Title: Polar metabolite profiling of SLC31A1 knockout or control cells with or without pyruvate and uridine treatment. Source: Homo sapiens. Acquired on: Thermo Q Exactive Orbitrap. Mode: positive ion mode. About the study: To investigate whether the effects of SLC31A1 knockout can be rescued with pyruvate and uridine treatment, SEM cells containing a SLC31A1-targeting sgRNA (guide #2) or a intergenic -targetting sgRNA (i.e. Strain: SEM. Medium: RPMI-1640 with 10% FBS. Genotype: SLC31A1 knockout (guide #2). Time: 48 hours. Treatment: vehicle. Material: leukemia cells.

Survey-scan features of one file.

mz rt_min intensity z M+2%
236.014 7.64 8.8e4 - -
267.119 7.64 8.3e4 - -
258.108 7.64 6.5e4 - -
466.153 7.64 5.5e4 - -
296.072 7.64 5.2e4 - -
138.091 7.64 4.6e4 - -
442.154 7.64 4.4e4 - -
292.113 7.66 2.3e5 - -
302.086 7.66 1.5e5 - -
229.199 7.66 5.9e4 - -
229.082 7.69 2.5e5 - -
144.102 7.69 9.4e4 - -
413.067 7.69 6.2e4 - -
235.100 7.69 5.4e4 - -
257.065 7.69 5.3e4 - -
232.101 7.69 4.0e4 - -
351.042 7.71 2.2e5 - -
344.096 7.71 7.5e4 - -
355.063 7.71 7.2e4 - -
448.117 7.71 5.8e4 - -
405.112 7.71 4.9e4 - -
246.097 7.74 2.8e5 - -
168.077 7.74 1.1e5 - -
361.074 7.74 6.1e4 - -
510.144 7.76 8.5e4 - -
212.055 7.76 7.2e4 - -
329.004 7.76 5.1e4 - -
721.500 7.76 5.1e4 - -
431.077 7.76 4.7e4 - -
173.092 7.79 4.0e5 - -
391.086 7.79 2.7e5 - -
194.117 7.79 1.7e5 - -
205.191 7.79 1.6e5 - -
292.083 7.79 8.0e4 - -
443.078 7.79 6.4e4 - -
168.069 7.79 5.8e4 - -
356.117 7.79 3.9e4 - -
307.065 7.81 2.5e5 - -
403.083 7.81 1.8e5 - -
244.129 7.81 1.4e5 - -
243.097 7.81 1.2e5 - -
161.165 7.81 7.3e4 - -
419.079 7.81 5.4e4 - -
372.091 7.81 5.4e4 - -
227.066 7.81 5.1e4 - -
359.038 7.84 2.4e5 - -
256.045 7.84 9.0e4 - -
384.112 7.84 7.8e4 - -
394.104 7.84 7.1e4 - -
389.068 7.84 5.3e4 - -
258.097 7.84 4.6e4 - -
253.091 7.84 4.4e4 - -
354.082 7.86 2.3e5 - -
217.070 7.86 1.1e5 - -
213.123 7.86 9.4e4 - -
178.123 7.89 1.1e5 - -
370.133 7.89 9.2e4 - -
270.118 7.89 7.9e4 - -
121.040 7.89 7.2e4 - -
294.117 7.89 6.8e4 - -
79.029 7.89 5.0e4 - -
172.060 7.91 3.7e5 - -
331.043 7.91 3.0e5 - -
385.127 7.91 2.6e5 1 -
221.065 7.91 2.0e5 - -
403.096 7.91 2.0e5 - -
151.029 7.91 1.5e5 - -
126.055 7.91 9.5e4 - -
163.071 7.91 9.1e4 - -
171.040 7.91 8.6e4 - -
362.085 7.91 8.2e4 - -
316.101 7.91 7.6e4 - -
306.129 7.94 3.6e5 - -
149.027 7.94 3.5e5 - -
216.050 7.94 3.4e5 - -
326.088 7.94 2.5e5 - -
233.085 7.94 2.4e5 - -
430.089 7.94 2.0e5 - -
192.058 7.94 2.0e5 - -
160.024 7.94 1.9e5 - -
500.105 7.94 1.5e5 - -
400.123 7.94 1.4e5 - -
377.117 7.94 1.2e5 - -
139.039 7.94 1.1e5 - -
329.085 7.94 1.1e5 - -
390.113 7.94 1.0e5 - -
331.112 7.94 8.9e4 - -
325.092 7.94 8.8e4 - -
384.091 7.94 7.6e4 - -
304.113 7.94 7.2e4 - -
376.133 7.94 6.7e4 - -
336.128 7.94 6.7e4 - -
308.097 7.94 6.6e4 - -
162.040 7.94 5.5e4 - -
196.060 7.96 1.8e5 - -
178.035 7.96 1.3e5 - -
335.096 7.96 1.2e5 - -
154.044 7.96 1.2e5 - -
264.107 7.96 1.2e5 - -
333.059 7.96 1.1e5 - -
502.120 7.96 1.0e5 - -
332.061 7.96 9.2e4 - -
319.022 7.96 9.1e4 - -
159.185 7.96 6.5e4 - -
363.091 7.99 3.7e5 - -
810.127 7.99 3.4e5 1 -
195.061 7.99 2.6e5 - -
295.084 7.99 2.0e5 - -
362.107 7.99 1.8e5 - -
302.052 7.99 1.3e5 - -
471.112 7.99 1.2e5 - -
297.097 7.99 1.2e5 - -
140.071 7.99 1.0e5 - -
143.045 7.99 9.8e4 - -
192.122 7.99 8.8e4 - -
287.087 7.99 8.0e4 - -
349.075 7.99 7.6e4 - -
264.088 7.99 6.5e4 - -
250.988 7.99 6.2e4 - -
281.105 7.99 5.4e4 - -
366.114 8.01 3.5e5 - -
173.021 8.01 3.2e5 - -
239.066 8.01 2.9e5 - -
208.045 8.01 2.8e5 - -
160.060 8.01 2.2e5 - -
271.092 8.01 2.1e5 - -
494.150 8.01 1.7e5 - -
180.087 8.01 1.7e5 - -
359.107 8.01 1.2e5 - -
138.055 8.01 1.1e5 - -
305.001 8.01 9.5e4 - -
158.081 8.01 9.2e4 - -
582.126 8.01 9.1e4 - -
374.106 8.01 8.7e4 - -
554.131 8.01 7.7e4 - -
327.069 8.01 5.9e4 - -
155.045 8.04 3.7e5 - -
167.034 8.04 2.6e5 - -
566.132 8.04 2.6e5 1 -
258.060 8.04 2.5e5 - -
446.052 8.04 2.5e5 - -
106.086 8.04 2.1e5 - -
98.984 8.04 1.8e5 - -
344.088 8.04 1.7e5 - -
602.155 8.04 1.3e5 - -
203.055 8.04 1.0e5 - -
304.102 8.04 8.4e4 - -
322.112 8.04 8.1e4 - -
399.087 8.04 7.7e4 - -
572.143 8.04 7.3e4 - -
719.053 8.06 3.4e5 - -
336.052 8.06 2.3e5 - -
208.081 8.06 2.3e5 - -
444.055 8.06 2.1e5 - -
185.044 8.06 2.0e5 - -
499.055 8.06 1.8e5 - -
342.042 8.06 1.7e5 - -
233.066 8.06 1.6e5 - -
707.069 8.06 1.6e5 - -
227.102 8.06 1.6e5 - -
193.047 8.06 1.5e5 - -
497.059 8.06 1.5e5 - -
448.048 8.06 1.5e5 - -
177.043 8.06 1.5e5 - -
179.040 8.06 1.4e5 - -
287.075 8.06 1.4e5 - -
285.046 8.06 1.3e5 - -
199.071 8.06 1.2e5 - -
501.052 8.06 1.1e5 - -
721.050 8.06 1.1e5 - -
413.063 8.06 1.1e5 - -
285.013 8.06 9.7e4 - -
287.043 8.06 9.4e4 - -
127.050 8.06 8.4e4 - -
140.034 8.06 7.8e4 - -
267.090 8.06 7.8e4 - -
192.041 8.09 3.1e5 - -
206.066 8.09 1.9e5 - -
146.045 8.09 1.8e5 - -
146.165 8.09 1.5e5 - -
192.038 8.09 1.3e5 - -
387.089 8.09 1.3e5 - -
192.120 8.09 1.2e5 - -
333.128 8.09 9.7e4 - -
277.089 8.09 9.4e4 - -
317.085 8.09 9.3e4 - -
236.014 8.09 9.3e4 - -
391.052 8.09 9.2e4 - -
231.050 8.09 8.4e4 - -
194.102 8.09 8.0e4 - -
200.017 8.09 7.7e4 - -
210.061 8.11 3.3e5 - -
291.051 8.11 3.0e5 - -
315.080 8.11 2.4e5 - -
308.077 8.11 2.3e5 - -
303.068 8.11 1.8e5 - -
336.072 8.11 1.7e5 - -
482.094 8.11 1.2e5 - -
318.080 8.11 9.6e4 - -
359.038 8.11 9.0e4 - -
